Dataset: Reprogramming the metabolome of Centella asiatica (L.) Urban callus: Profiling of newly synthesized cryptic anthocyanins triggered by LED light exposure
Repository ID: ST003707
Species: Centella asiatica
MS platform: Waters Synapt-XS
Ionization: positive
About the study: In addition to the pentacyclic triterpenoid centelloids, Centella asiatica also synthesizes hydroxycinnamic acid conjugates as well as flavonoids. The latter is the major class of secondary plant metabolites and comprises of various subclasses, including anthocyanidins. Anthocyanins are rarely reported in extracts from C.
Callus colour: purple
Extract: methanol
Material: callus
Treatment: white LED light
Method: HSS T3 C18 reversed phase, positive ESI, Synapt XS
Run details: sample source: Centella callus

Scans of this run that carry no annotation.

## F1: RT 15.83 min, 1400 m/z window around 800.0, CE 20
strong (>30%): 327.2140

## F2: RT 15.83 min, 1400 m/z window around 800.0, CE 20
strong (>30%): 195.1314

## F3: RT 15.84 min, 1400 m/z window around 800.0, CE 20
strong (>30%): 239.1635 283.1945

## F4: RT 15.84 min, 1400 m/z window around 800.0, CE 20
strong (>30%): 239.1775

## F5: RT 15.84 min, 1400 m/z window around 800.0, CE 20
strong (>30%): 195.1390 327.2189 327.2342

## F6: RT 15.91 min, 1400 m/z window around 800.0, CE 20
strong (>30%): 575.5571 575.5795

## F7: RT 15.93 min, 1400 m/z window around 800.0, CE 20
strong (>30%): 575.5474
medium (5-30%): 575.5795

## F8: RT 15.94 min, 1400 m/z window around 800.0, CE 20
strong (>30%): 575.5327 575.5513

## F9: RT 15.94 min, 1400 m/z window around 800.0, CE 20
strong (>30%): 251.0699

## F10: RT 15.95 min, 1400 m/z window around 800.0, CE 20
strong (>30%): 251.0772

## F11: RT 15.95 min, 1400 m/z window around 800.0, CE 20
strong (>30%): 251.0728

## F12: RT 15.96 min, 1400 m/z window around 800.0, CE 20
strong (>30%): 251.0707

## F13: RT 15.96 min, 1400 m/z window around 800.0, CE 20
strong (>30%): 251.0771

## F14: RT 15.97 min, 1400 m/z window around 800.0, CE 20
strong (>30%): 251.0708

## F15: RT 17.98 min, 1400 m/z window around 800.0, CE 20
strong (>30%): 124.0973
medium (5-30%): 124.0823 247.1873

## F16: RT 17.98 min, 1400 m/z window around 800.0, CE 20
strong (>30%): 124.0981
medium (5-30%): 125.0966 247.1890
weak (<5%): 148.0994 165.1262 226.9658

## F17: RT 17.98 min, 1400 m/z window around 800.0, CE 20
strong (>30%): 124.0969
medium (5-30%): 247.1909
weak (<5%): 118.0952 125.0971 148.0996 165.1251 206.1597

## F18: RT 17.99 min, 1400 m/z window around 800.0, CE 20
strong (>30%): 124.0969
medium (5-30%): 125.1001 165.1258 247.1890
weak (<5%): 118.0985 125.0849 148.0985 189.1283 206.1577 226.9713 247.1372

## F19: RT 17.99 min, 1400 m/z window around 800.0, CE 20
strong (>30%): 124.0983
medium (5-30%): 125.0990 165.1259 247.1890
weak (<5%): 118.1018 125.0869 148.0993 166.1133 206.1557 230.1592

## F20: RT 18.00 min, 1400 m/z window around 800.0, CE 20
strong (>30%): 124.0979
medium (5-30%): 125.0988 247.1895
weak (<5%): 148.0993 165.1229 165.1345 166.1099 206.1558 247.2080 248.1905

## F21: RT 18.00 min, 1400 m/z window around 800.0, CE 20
strong (>30%): 124.0970
medium (5-30%): 125.0850 125.0976 165.1268 184.9998 206.1532 247.1804 247.1917 247.2017
weak (<5%): 185.0059 206.1593

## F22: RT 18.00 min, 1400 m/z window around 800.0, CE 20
strong (>30%): 124.0985
medium (5-30%): 247.1813 247.1931
weak (<5%): 247.2083

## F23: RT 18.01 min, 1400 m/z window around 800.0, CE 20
strong (>30%): 124.0975 125.9966

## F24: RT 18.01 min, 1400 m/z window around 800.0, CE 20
strong (>30%): 124.0951 143.9719 143.9771

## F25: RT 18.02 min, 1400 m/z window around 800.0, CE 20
strong (>30%): 124.0880 124.0969

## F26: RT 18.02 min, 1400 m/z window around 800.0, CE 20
strong (>30%): 124.0877 124.0946

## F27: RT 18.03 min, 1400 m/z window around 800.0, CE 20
strong (>30%): 124.0947 124.1013

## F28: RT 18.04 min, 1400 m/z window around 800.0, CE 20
strong (>30%): 124.0971

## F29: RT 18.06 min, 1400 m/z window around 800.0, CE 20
strong (>30%): 124.0963

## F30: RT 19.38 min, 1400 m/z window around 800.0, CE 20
strong (>30%): 180.3698
